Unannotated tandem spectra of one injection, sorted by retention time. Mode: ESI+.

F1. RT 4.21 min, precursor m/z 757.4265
m=59.064 i=3
m=104.112 i=1
m=184.076 i=1
m=219.175 i=2
m=367.151 i=1
m=367.210 i=1
m=367.296 i=2
m=413.271 i=4
m=414.266 i=3
m=415.276 i=1
m=635.251 i=1
m=653.172 i=1
m=653.219 i=1
m=653.347 i=1
m=695.343 i=1
m=697.382 i=2
m=712.339 i=1
m=713.232 i=1
m=713.257 i=1
m=713.338 i=1
m=757.428 i=100

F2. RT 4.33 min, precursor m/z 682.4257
m=88.112 i=9
m=119.085 i=7
m=133.065 i=7
m=235.152 i=2
m=237.162 i=7
m=243.101 i=1
m=279.124 i=3
m=307.114 i=4
m=397.199 i=3
m=411.174 i=6
m=413.194 i=2
m=429.182 i=2
m=441.200 i=7
m=531.270 i=13
m=545.246 i=4
m=581.240 i=1
m=622.305 i=1
m=622.430 i=1
m=637.303 i=1
m=641.282 i=3
m=647.341 i=1
m=665.345 i=40
m=665.407 i=1
m=680.797 i=1
m=682.421 i=100

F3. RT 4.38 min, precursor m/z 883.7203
m=117.092 i=4
m=175.133 i=8
m=233.174 i=6
m=291.217 i=5
m=349.258 i=4
m=599.437 i=100
m=866.692 i=38
m=883.720 i=97

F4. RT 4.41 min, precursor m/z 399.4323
m=57.073 i=3
m=59.061 i=2
m=88.112 i=100
m=102.126 i=2
m=173.091 i=5
m=199.072 i=15
m=256.961 i=2
m=299.162 i=24
m=299.183 i=3
m=301.145 i=3
m=304.314 i=5
m=312.192 i=5
m=312.326 i=5
m=315.167 i=3
m=321.316 i=2
m=322.317 i=6
m=338.336 i=5
m=338.354 i=5
m=338.969 i=7
m=339.345 i=45
m=340.348 i=2
m=381.303 i=3
m=381.321 i=5
m=382.366 i=3
m=399.432 i=39

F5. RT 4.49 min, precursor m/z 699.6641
m=360.323 i=51
m=361.327 i=100
m=362.330 i=53
m=699.668 i=26

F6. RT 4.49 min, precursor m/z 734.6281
m=173.042 i=4
m=285.166 i=9
m=397.292 i=100
m=415.302 i=2
m=734.626 i=52

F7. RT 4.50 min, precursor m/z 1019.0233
m=343.347 i=5
m=344.350 i=100
m=681.682 i=74
m=1019.023 i=16

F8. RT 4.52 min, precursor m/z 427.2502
m=88.113 i=4
m=89.117 i=2
m=100.111 i=1
m=162.964 i=1
m=164.985 i=12
m=179.000 i=22
m=180.982 i=1
m=195.001 i=1
m=247.063 i=9
m=261.080 i=4
m=262.970 i=1
m=263.061 i=1
m=329.136 i=3
m=329.155 i=1
m=410.423 i=2
m=427.250 i=100

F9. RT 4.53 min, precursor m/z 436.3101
m=71.086 i=3
m=98.976 i=2
m=113.133 i=4
m=149.023 i=84
m=167.035 i=16
m=261.147 i=9
m=279.157 i=12
m=338.330 i=2
m=374.274 i=12
m=376.289 i=92
m=391.284 i=99
m=400.329 i=2
m=419.164 i=20
m=419.314 i=11
m=436.314 i=100

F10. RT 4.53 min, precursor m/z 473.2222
m=147.020 i=11
m=147.117 i=3
m=165.031 i=4
m=210.990 i=3
m=229.002 i=4
m=305.032 i=5
m=361.096 i=10
m=413.267 i=4
m=417.159 i=100
m=473.222 i=51

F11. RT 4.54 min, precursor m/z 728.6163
m=113.134 i=3
m=149.023 i=26
m=167.032 i=10
m=261.148 i=5
m=279.159 i=11
m=338.345 i=3
m=391.285 i=100
m=728.619 i=4

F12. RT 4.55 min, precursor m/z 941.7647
m=117.091 i=2
m=175.132 i=7
m=233.174 i=5
m=291.217 i=3
m=349.256 i=3
m=407.301 i=3
m=657.476 i=100
m=924.729 i=36
m=941.761 i=99

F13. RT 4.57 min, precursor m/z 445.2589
m=164.985 i=9
m=167.071 i=2
m=179.001 i=14
m=247.064 i=10
m=261.080 i=3
m=329.139 i=3
m=427.252 i=100
m=428.372 i=6
m=445.260 i=6

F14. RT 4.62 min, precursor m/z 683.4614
m=454.123 i=3
m=455.131 i=3
m=509.189 i=3
m=510.188 i=10
m=511.191 i=15
m=566.248 i=5
m=567.257 i=15
m=621.309 i=4
m=622.312 i=17
m=623.317 i=100
m=683.463 i=16

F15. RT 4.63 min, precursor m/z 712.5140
m=88.113 i=30
m=89.116 i=8
m=509.179 i=2
m=537.369 i=3
m=565.231 i=2
m=621.308 i=17
m=643.282 i=4
m=643.299 i=3
m=677.449 i=2
m=694.358 i=18
m=695.438 i=1
m=710.122 i=1
m=710.133 i=2
m=710.232 i=3
m=712.516 i=100

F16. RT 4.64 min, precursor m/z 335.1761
m=57.074 i=2
m=93.069 i=1
m=149.024 i=14
m=159.075 i=1
m=193.033 i=1
m=193.044 i=1
m=200.117 i=2
m=201.166 i=4
m=205.036 i=3
m=213.151 i=1
m=213.165 i=3
m=215.142 i=8
m=223.052 i=11
m=227.086 i=1
m=228.152 i=1
m=241.158 i=2
m=243.179 i=11
m=243.216 i=1
m=269.186 i=4
m=271.205 i=26
m=277.130 i=2
m=279.112 i=7
m=279.122 i=7
m=281.122 i=1
m=281.132 i=3
m=283.150 i=4
m=335.179 i=100

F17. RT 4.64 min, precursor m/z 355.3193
m=95.086 i=2
m=114.091 i=2
m=135.115 i=2
m=163.147 i=2
m=303.304 i=8
m=321.315 i=12
m=337.308 i=18
m=338.341 i=100
m=355.320 i=9

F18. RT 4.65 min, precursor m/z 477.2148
m=159.079 i=2
m=193.042 i=2
m=213.165 i=4
m=215.144 i=10
m=223.052 i=15
m=243.176 i=4
m=271.206 i=17
m=279.115 i=26
m=305.034 i=14
m=335.178 i=54
m=361.097 i=37
m=417.161 i=100
m=477.222 i=5

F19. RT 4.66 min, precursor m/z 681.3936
m=215.143 i=2
m=223.052 i=5
m=271.207 i=6
m=279.115 i=7
m=335.179 i=11
m=453.124 i=11
m=509.186 i=33
m=565.249 i=33
m=621.310 i=100
m=622.315 i=2

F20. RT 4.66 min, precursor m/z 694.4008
m=74.098 i=11
m=335.181 i=1
m=509.192 i=2
m=565.249 i=1
m=579.534 i=5
m=621.309 i=16
m=692.193 i=1
m=694.401 i=100

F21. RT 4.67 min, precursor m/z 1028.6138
m=391.284 i=2
m=509.186 i=5
m=565.250 i=8
m=621.312 i=100
m=638.339 i=37
m=1028.614 i=14

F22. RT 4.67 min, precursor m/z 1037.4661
m=335.182 i=2
m=399.253 i=3
m=417.161 i=20
m=509.184 i=11
m=565.246 i=12
m=621.310 i=100
m=1037.462 i=68

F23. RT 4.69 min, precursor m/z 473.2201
m=147.021 i=9
m=147.117 i=3
m=165.031 i=3
m=210.992 i=3
m=229.002 i=3
m=305.035 i=4
m=361.099 i=9
m=361.195 i=2
m=417.160 i=100
m=473.221 i=54

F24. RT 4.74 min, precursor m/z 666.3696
m=335.178 i=2
m=433.153 i=3
m=453.123 i=3
m=509.185 i=11
m=565.248 i=9
m=621.310 i=100
m=666.368 i=88

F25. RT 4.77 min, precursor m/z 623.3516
m=215.143 i=3
m=216.145 i=4
m=223.051 i=13
m=224.054 i=11
m=225.058 i=5
m=271.206 i=6
m=272.208 i=8
m=273.212 i=6
m=279.113 i=10
m=280.117 i=11
m=281.120 i=7
m=335.177 i=7
m=336.179 i=13
m=337.185 i=11
m=398.063 i=3
m=399.067 i=3
m=433.156 i=2
m=434.156 i=4
m=435.160 i=4
m=453.122 i=5
m=454.126 i=19
m=455.128 i=24
m=509.187 i=7
m=510.189 i=50
m=511.191 i=100
m=566.251 i=18
m=567.254 i=81
m=621.320 i=2

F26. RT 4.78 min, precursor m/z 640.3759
m=223.051 i=2
m=280.118 i=2
m=336.181 i=3
m=337.184 i=2
m=454.126 i=4
m=455.130 i=4
m=510.189 i=11
m=511.192 i=20
m=566.252 i=4
m=567.255 i=20
m=622.313 i=4
m=623.316 i=100

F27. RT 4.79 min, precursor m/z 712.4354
m=88.112 i=8
m=89.116 i=4
m=90.120 i=1
m=184.069 i=1
m=365.245 i=2
m=369.344 i=1
m=501.464 i=1
m=509.182 i=1
m=621.309 i=9
m=622.299 i=1
m=643.290 i=4
m=650.703 i=1
m=667.343 i=1
m=682.403 i=1
m=694.359 i=13
m=694.537 i=1
m=694.606 i=1
m=695.381 i=1
m=695.438 i=1
m=710.150 i=1
m=712.425 i=100

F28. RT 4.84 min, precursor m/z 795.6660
m=117.091 i=4
m=175.133 i=8
m=233.175 i=6
m=291.217 i=4
m=483.353 i=100
m=778.639 i=36
m=795.668 i=72

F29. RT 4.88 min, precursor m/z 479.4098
m=88.113 i=100
m=89.116 i=23

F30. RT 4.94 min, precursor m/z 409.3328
m=57.073 i=6
m=71.087 i=6
m=113.133 i=4
m=149.023 i=100
m=150.026 i=49
m=151.076 i=10
m=163.076 i=4
m=165.093 i=5
m=167.034 i=18
m=168.035 i=9
m=177.091 i=7
m=191.103 i=3
m=195.096 i=4
m=219.134 i=3
m=229.158 i=4
m=237.148 i=3
m=251.171 i=3
m=262.151 i=6
m=265.183 i=4
m=279.164 i=8
m=279.201 i=3
m=280.165 i=10
m=293.210 i=6
m=307.230 i=5
m=321.246 i=5
m=335.262 i=3
m=392.288 i=100
m=409.331 i=56

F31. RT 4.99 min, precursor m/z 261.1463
m=59.066 i=11
m=98.977 i=100
m=99.980 i=49
m=117.035 i=12
m=138.999 i=6
m=139.008 i=11
m=140.006 i=29
m=140.959 i=16
m=141.003 i=51
m=141.039 i=84
m=147.082 i=10
m=149.024 i=7
m=150.072 i=10
m=158.994 i=29
m=159.029 i=17
m=160.001 i=35
m=160.039 i=37
m=160.052 i=10
m=178.062 i=22
m=180.973 i=33
m=200.969 i=12
m=201.062 i=13
m=201.072 i=42
m=201.097 i=30
m=219.132 i=16
m=220.089 i=27
m=244.165 i=39
m=244.212 i=17

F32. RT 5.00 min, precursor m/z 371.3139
m=57.072 i=6
m=59.064 i=58
m=69.071 i=5
m=88.114 i=47
m=101.057 i=5
m=101.066 i=3
m=102.095 i=5
m=102.130 i=9
m=111.041 i=8
m=111.046 i=10
m=129.052 i=33
m=129.063 i=4
m=132.136 i=5
m=147.063 i=24
m=199.106 i=6
m=241.182 i=12
m=259.198 i=9
m=266.997 i=15
m=284.165 i=8
m=284.192 i=13
m=311.251 i=8
m=329.251 i=8
m=354.223 i=17
m=354.301 i=8
m=354.353 i=22
m=354.379 i=25
m=355.065 i=30
m=371.310 i=100

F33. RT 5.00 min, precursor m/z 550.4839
m=88.077 i=1
m=88.113 i=49
m=100.110 i=2
m=132.130 i=2
m=159.110 i=1
m=165.094 i=4
m=184.068 i=2
m=204.980 i=3
m=317.110 i=6
m=318.109 i=13
m=325.066 i=1
m=378.129 i=2
m=381.134 i=2
m=382.129 i=3
m=429.378 i=2
m=437.175 i=7
m=438.198 i=16
m=489.255 i=4
m=490.252 i=27
m=490.317 i=2
m=494.259 i=16
m=509.302 i=2
m=532.483 i=3
m=533.436 i=2
m=533.465 i=2
m=550.483 i=100

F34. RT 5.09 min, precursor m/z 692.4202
m=88.113 i=19
m=282.288 i=3
m=350.947 i=1
m=371.371 i=1
m=519.081 i=1
m=634.480 i=1
m=692.419 i=100

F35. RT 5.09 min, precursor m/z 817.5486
m=163.111 i=5
m=179.106 i=4
m=217.159 i=1
m=219.173 i=18
m=346.179 i=2
m=364.187 i=4
m=470.227 i=7
m=526.295 i=6
m=564.345 i=2
m=576.272 i=13
m=582.363 i=1
m=632.335 i=20
m=688.396 i=53
m=744.459 i=23
m=757.519 i=3
m=800.520 i=10
m=817.545 i=100

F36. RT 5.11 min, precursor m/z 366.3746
m=74.065 i=3
m=88.113 i=38
m=181.061 i=2
m=201.048 i=11
m=223.102 i=4
m=223.119 i=3
m=237.124 i=2
m=265.164 i=2
m=279.095 i=99
m=282.185 i=5
m=284.296 i=38
m=324.199 i=8
m=348.270 i=10
m=349.298 i=5
m=366.373 i=100

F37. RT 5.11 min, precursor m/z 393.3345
m=57.073 i=1
m=71.088 i=2
m=72.093 i=1
m=113.131 i=1
m=114.140 i=1
m=121.025 i=1
m=122.030 i=1
m=149.023 i=38
m=150.026 i=37
m=151.028 i=21
m=167.034 i=5
m=168.037 i=5
m=169.039 i=4
m=262.148 i=1
m=263.153 i=1
m=280.165 i=3
m=281.165 i=4
m=297.907 i=1
m=393.336 i=100

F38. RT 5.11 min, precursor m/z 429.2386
m=59.063 i=2
m=88.112 i=2
m=137.096 i=2
m=165.091 i=51
m=205.115 i=2
m=295.198 i=1
m=429.240 i=100

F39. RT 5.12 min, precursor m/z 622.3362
m=119.084 i=6
m=224.049 i=3
m=279.110 i=4
m=280.114 i=4
m=281.136 i=3
m=335.191 i=3
m=336.188 i=4
m=381.064 i=5
m=416.179 i=3
m=437.130 i=11
m=454.127 i=4
m=471.352 i=3
m=493.192 i=29
m=509.201 i=2
m=510.187 i=14
m=527.216 i=2
m=549.253 i=22
m=557.269 i=5
m=566.251 i=12
m=605.314 i=100
m=605.413 i=11
m=605.437 i=7

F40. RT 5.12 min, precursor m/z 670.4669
m=88.112 i=5
m=119.087 i=18
m=135.074 i=3
m=189.154 i=5
m=239.238 i=6
m=281.145 i=3
m=364.175 i=2
m=373.348 i=3
m=385.292 i=38
m=501.358 i=15
m=501.379 i=3
m=519.369 i=48
m=519.408 i=4
m=610.316 i=2
m=625.414 i=3
m=635.517 i=3
m=653.389 i=16
m=653.445 i=100
m=653.485 i=39
m=670.469 i=87

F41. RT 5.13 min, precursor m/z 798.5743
m=149.022 i=10
m=167.034 i=4
m=184.073 i=17
m=261.151 i=2
m=279.162 i=4
m=391.284 i=54
m=408.309 i=2
m=496.342 i=3
m=780.555 i=34
m=798.566 i=100

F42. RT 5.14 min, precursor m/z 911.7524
m=117.092 i=3
m=175.131 i=7
m=233.175 i=6
m=291.219 i=5
m=349.257 i=2
m=407.301 i=2
m=599.437 i=100
m=894.721 i=30
m=911.753 i=100

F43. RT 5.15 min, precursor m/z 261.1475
m=82.999 i=7
m=88.110 i=47
m=98.974 i=100
m=99.984 i=82
m=107.089 i=7
m=134.086 i=25
m=139.004 i=8
m=140.956 i=8
m=141.005 i=51
m=141.039 i=17
m=159.031 i=63
m=159.994 i=18
m=160.033 i=18
m=200.055 i=20
m=200.067 i=40
m=201.061 i=56

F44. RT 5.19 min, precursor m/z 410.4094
m=59.064 i=26
m=88.113 i=15
m=132.139 i=3
m=149.022 i=100
m=150.025 i=62
m=151.025 i=35
m=167.035 i=9
m=168.037 i=10
m=169.036 i=6
m=262.980 i=6
m=263.149 i=10
m=280.161 i=3
m=284.163 i=8
m=392.371 i=5
m=393.290 i=96
m=393.319 i=7
m=393.378 i=12
m=410.404 i=21

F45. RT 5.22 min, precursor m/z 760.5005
m=59.064 i=5
m=184.073 i=64
m=185.075 i=6
m=565.393 i=3
m=575.485 i=5
m=577.490 i=3
m=658.491 i=4
m=701.547 i=11
m=702.562 i=80
m=760.504 i=100

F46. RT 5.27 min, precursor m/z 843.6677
m=184.072 i=39
m=277.214 i=6
m=359.220 i=3
m=413.270 i=3
m=444.222 i=11
m=447.259 i=15
m=452.386 i=4
m=453.333 i=6
m=503.292 i=41
m=540.470 i=4
m=559.384 i=100
m=663.445 i=9
m=664.471 i=9
m=723.540 i=17
m=723.569 i=3
m=724.478 i=3
m=725.544 i=4
m=739.502 i=83
m=739.553 i=4
m=756.568 i=9
m=783.537 i=15
m=783.571 i=5
m=784.474 i=5
m=785.549 i=4
m=787.432 i=7
m=812.477 i=3
m=825.582 i=16
m=826.641 i=59

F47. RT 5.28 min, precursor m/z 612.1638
m=207.030 i=11
m=223.063 i=25
m=265.016 i=2
m=267.001 i=8
m=281.050 i=93
m=297.081 i=61
m=299.059 i=12
m=355.072 i=81
m=371.091 i=3
m=371.106 i=6
m=373.074 i=6
m=505.091 i=2
m=595.136 i=23
m=595.349 i=3
m=612.160 i=100

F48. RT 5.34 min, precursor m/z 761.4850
m=109.082 i=3
m=140.121 i=3
m=141.140 i=3
m=163.116 i=5
m=179.110 i=7
m=184.072 i=40
m=185.079 i=7
m=219.174 i=83
m=308.296 i=5
m=310.300 i=3
m=337.276 i=4
m=339.293 i=17
m=413.267 i=5
m=575.506 i=41
m=575.531 i=5
m=621.334 i=10
m=632.306 i=4
m=632.328 i=25
m=661.471 i=5
m=688.393 i=32
m=688.418 i=6
m=744.411 i=4
m=744.436 i=5
m=744.467 i=9
m=744.497 i=10
m=744.538 i=8
m=744.565 i=14
m=761.492 i=100

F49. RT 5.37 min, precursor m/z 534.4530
m=88.081 i=3
m=88.113 i=73
m=102.128 i=2
m=106.086 i=2
m=383.359 i=2
m=397.050 i=2
m=439.137 i=5
m=474.272 i=2
m=493.209 i=3
m=493.224 i=4
m=517.221 i=2
m=517.427 i=4
m=534.452 i=100

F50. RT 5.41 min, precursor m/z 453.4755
m=59.062 i=5
m=88.113 i=90
m=102.130 i=61
m=103.132 i=7
m=171.100 i=6
m=187.034 i=48
m=240.158 i=6
m=313.196 i=11
m=352.361 i=11
m=354.365 i=20
m=417.366 i=27
m=435.380 i=100
m=436.363 i=5
m=453.473 i=38

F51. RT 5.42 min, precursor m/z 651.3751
m=88.114 i=9
m=119.083 i=2
m=159.078 i=8
m=175.011 i=1
m=184.072 i=2
m=215.134 i=4
m=219.173 i=3
m=251.100 i=2
m=253.118 i=10
m=271.221 i=4
m=309.182 i=8
m=539.244 i=3
m=591.282 i=1
m=595.289 i=3
m=595.320 i=33
m=616.474 i=4
m=616.501 i=3
m=651.383 i=100

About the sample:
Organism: Rattus norvegicus
Study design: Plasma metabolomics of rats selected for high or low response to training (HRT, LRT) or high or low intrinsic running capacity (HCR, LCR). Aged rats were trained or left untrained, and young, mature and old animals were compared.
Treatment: untrained control
Method: RP LC-QTOF
Sex: Male
Material: plasma
Time: 14 week of age
Strain: low capacity runner (LCR)
Data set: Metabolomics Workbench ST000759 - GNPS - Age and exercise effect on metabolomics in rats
